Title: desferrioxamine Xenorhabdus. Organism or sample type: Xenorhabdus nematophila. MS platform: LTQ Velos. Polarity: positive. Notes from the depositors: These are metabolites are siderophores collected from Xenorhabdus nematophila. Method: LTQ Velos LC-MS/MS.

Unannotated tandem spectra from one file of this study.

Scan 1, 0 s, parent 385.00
168.013 <7>
183.042 <7>
185.019 <23>
201.013 <24>
267.080 <100>
285.093 <17>
367.192 <8>

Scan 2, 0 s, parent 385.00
168.054 <6>
183.035 <7>
185.076 <21>
201.030 <25>
267.103 <100>
285.084 <15>
367.177 <7>

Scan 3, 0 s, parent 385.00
168.018 <7>
183.037 <8>
185.031 <21>
201.012 <27>
267.059 <100>
285.087 <16>
367.167 <8>

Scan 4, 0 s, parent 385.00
168.009 <7>
183.012 <7>
185.010 <22>
201.001 <26>
267.076 <100>
285.063 <18>
367.148 <8>

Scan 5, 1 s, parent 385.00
168.015 <7>
183.002 <7>
185.013 <22>
200.998 <25>
267.047 <100>
285.077 <16>
367.137 <8>

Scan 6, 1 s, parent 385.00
168.023 <7>
183.003 <7>
185.033 <20>
201.008 <26>
267.022 <100>
285.064 <16>
367.124 <8>

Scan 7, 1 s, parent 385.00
167.989 <7>
182.995 <7>
185.009 <23>
201.005 <26>
267.024 <100>
285.045 <17>
367.128 <9>

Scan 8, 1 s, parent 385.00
168.002 <7>
182.992 <8>
184.979 <21>
200.984 <26>
267.048 <100>
285.043 <16>
367.116 <9>

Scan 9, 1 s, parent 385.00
168.054 <7>
183.033 <7>
185.029 <23>
201.032 <24>
267.048 <100>
285.088 <16>
367.169 <9>

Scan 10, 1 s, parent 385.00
167.989 <7>
182.996 <6>
185.009 <22>
200.987 <26>
267.021 <100>
285.056 <15>
367.099 <8>

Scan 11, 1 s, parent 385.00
168.075 <7>
183.001 <6>
185.026 <22>
200.997 <24>
267.062 <100>
285.072 <17>
367.160 <9>

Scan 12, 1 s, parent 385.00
168.010 <7>
183.052 <8>
185.014 <23>
201.019 <25>
267.056 <100>
285.102 <16>
367.173 <9>

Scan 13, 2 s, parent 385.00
167.997 <7>
182.996 <8>
185.014 <23>
200.989 <25>
267.027 <100>
285.052 <17>
367.156 <9>

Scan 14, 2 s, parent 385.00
168.048 <7>
183.046 <6>
185.048 <20>
201.053 <26>
267.094 <100>
285.141 <16>
367.190 <9>

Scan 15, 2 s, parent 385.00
168.005 <7>
183.003 <7>
185.045 <23>
201.005 <25>
267.038 <100>
285.064 <15>
367.115 <8>

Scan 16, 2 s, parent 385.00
168.049 <7>
183.039 <7>
185.040 <22>
201.023 <25>
267.078 <100>
285.124 <16>
367.175 <9>

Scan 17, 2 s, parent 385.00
168.046 <7>
183.097 <7>
185.024 <21>
201.001 <25>
267.087 <100>
285.099 <17>
367.163 <8>

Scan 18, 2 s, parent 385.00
168.025 <6>
183.055 <7>
185.051 <22>
201.025 <27>
267.078 <100>
285.114 <16>
367.201 <8>

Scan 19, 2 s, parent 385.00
167.066 <2>
168.020 <6>
183.035 <7>
185.042 <23>
201.018 <27>
267.069 <100>
285.079 <16>
367.185 <9>

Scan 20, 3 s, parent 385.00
168.009 <6>
183.025 <7>
185.037 <21>
201.008 <27>
267.051 <100>
285.072 <16>
367.173 <10>

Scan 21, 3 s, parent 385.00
167.999 <7>
182.997 <7>
185.043 <22>
201.011 <26>
267.048 <100>
285.072 <17>
367.150 <10>

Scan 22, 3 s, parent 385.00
168.042 <7>
183.068 <7>
185.034 <21>
201.024 <26>
267.077 <100>
285.111 <14>
367.177 <8>

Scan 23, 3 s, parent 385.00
168.071 <6>
183.011 <6>
185.009 <22>
200.998 <25>
267.035 <100>
285.051 <16>
367.132 <9>

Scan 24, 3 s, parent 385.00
167.995 <7>
183.006 <6>
185.021 <22>
201.007 <25>
267.030 <100>
285.072 <17>
367.141 <8>

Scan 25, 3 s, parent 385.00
168.020 <7>
183.010 <7>
185.025 <23>
201.011 <26>
267.053 <100>
285.098 <16>
367.154 <8>

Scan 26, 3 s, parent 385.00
168.032 <7>
183.019 <6>
185.013 <23>
200.996 <26>
267.037 <100>
285.082 <17>
367.170 <9>

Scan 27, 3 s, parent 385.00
167.999 <6>
183.013 <7>
185.012 <22>
201.012 <27>
267.048 <100>
285.069 <16>
367.161 <8>

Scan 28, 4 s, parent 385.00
168.038 <7>
183.010 <7>
185.023 <22>
200.993 <25>
267.029 <100>
285.054 <16>
367.124 <9>

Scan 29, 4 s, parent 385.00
168.040 <8>
183.051 <7>
185.032 <22>
201.037 <26>
267.093 <100>
285.089 <16>
367.203 <9>

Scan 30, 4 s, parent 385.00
168.033 <7>
183.040 <7>
185.051 <24>
201.043 <27>
267.061 <100>
285.110 <16>
367.190 <10>

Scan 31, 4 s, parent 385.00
168.046 <6>
183.033 <7>
185.017 <21>
201.026 <24>
267.080 <100>
285.070 <16>
367.165 <9>

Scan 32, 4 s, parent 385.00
168.025 <6>
182.999 <7>
185.013 <22>
200.975 <27>
267.032 <100>
285.060 <17>
367.138 <8>

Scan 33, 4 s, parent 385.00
168.024 <7>
183.002 <7>
185.013 <23>
200.999 <27>
267.038 <100>
285.069 <16>
367.153 <9>

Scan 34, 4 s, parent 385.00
168.019 <7>
183.021 <8>
185.052 <22>
201.022 <25>
267.079 <100>
285.095 <17>
367.172 <9>

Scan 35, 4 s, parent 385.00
167.994 <6>
182.997 <6>
185.025 <23>
200.983 <26>
267.035 <100>
285.094 <18>
367.137 <8>

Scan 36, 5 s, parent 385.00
168.004 <7>
183.026 <7>
185.036 <21>
201.014 <26>
267.062 <100>
285.069 <16>
367.158 <8>

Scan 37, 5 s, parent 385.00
168.042 <7>
183.047 <8>
185.051 <22>
201.041 <25>
267.073 <100>
285.099 <17>
367.171 <9>

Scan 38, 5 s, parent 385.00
168.016 <7>
183.031 <7>
185.020 <21>
201.017 <26>
267.053 <100>
285.063 <17>
367.154 <8>

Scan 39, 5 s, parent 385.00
168.024 <7>
183.037 <8>
185.020 <22>
201.015 <27>
267.086 <100>
285.077 <19>
367.157 <9>

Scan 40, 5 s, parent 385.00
168.001 <7>
183.009 <7>
185.009 <23>
200.994 <27>
267.044 <100>
285.079 <17>
367.148 <9>

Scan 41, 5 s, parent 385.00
168.017 <7>
183.041 <6>
185.049 <22>
201.016 <26>
267.060 <100>
285.113 <16>
367.154 <8>

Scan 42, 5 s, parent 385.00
167.976 <8>
182.984 <7>
185.009 <22>
200.962 <26>
267.029 <100>
285.068 <16>
367.122 <8>

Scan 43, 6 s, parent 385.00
167.996 <7>
182.998 <7>
185.015 <21>
200.978 <27>
267.038 <100>
285.054 <17>
367.142 <9>

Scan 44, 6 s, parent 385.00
168.029 <7>
183.023 <7>
185.049 <22>
201.016 <24>
267.063 <100>
285.106 <16>
367.166 <9>

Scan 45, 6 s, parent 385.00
168.003 <7>
183.026 <7>
185.008 <23>
201.013 <27>
267.033 <100>
285.054 <15>
367.148 <9>

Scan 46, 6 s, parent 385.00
167.995 <7>
183.007 <7>
185.008 <22>
200.985 <26>
267.039 <100>
285.065 <15>
367.155 <9>

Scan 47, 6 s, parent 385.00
168.009 <6>
183.029 <7>
185.022 <23>
201.017 <28>
267.031 <100>
285.081 <15>
367.185 <9>

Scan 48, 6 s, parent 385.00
168.028 <7>
183.036 <7>
185.044 <20>
201.058 <26>
267.093 <100>
285.130 <15>
367.209 <9>

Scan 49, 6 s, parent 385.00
167.993 <6>
183.034 <7>
185.035 <23>
200.991 <28>
267.018 <100>
285.059 <16>
367.166 <9>

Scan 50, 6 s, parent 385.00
165.018 <2>
168.003 <8>
183.021 <8>
185.028 <24>
201.000 <26>
267.057 <100>
285.080 <18>
367.167 <10>

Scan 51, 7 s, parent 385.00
168.010 <6>
182.994 <7>
184.988 <22>
201.001 <25>
267.043 <100>
285.073 <17>
367.151 <8>

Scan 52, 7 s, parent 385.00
168.008 <7>
183.019 <7>
185.014 <21>
201.016 <27>
267.051 <100>
285.052 <17>
367.153 <9>

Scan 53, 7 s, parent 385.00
168.038 <7>
183.042 <7>
185.052 <22>
201.033 <25>
267.078 <100>
285.115 <15>
367.194 <9>

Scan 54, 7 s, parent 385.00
168.037 <7>
183.024 <8>
185.025 <23>
201.030 <27>
267.076 <100>
285.100 <17>
367.168 <10>

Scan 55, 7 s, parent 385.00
167.996 <7>
182.981 <6>
185.007 <22>
201.016 <26>
267.023 <100>
285.052 <15>
367.134 <8>

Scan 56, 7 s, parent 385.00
168.031 <7>
182.999 <7>
185.038 <22>
201.002 <25>
267.034 <100>
285.060 <16>
367.153 <9>

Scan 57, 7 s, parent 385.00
168.023 <7>
183.026 <8>
185.017 <21>
200.995 <26>
267.059 <100>
285.104 <16>
367.163 <9>

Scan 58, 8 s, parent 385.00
168.061 <7>
183.049 <7>
185.049 <24>
201.032 <26>
267.080 <100>
285.120 <14>
367.193 <8>

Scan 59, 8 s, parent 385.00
167.989 <6>
182.990 <7>
185.023 <23>
200.993 <25>
267.048 <100>
285.050 <18>
367.117 <8>

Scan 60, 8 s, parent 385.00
167.981 <6>
182.981 <7>
185.009 <23>
200.981 <26>
267.024 <100>
285.060 <17>
367.134 <9>
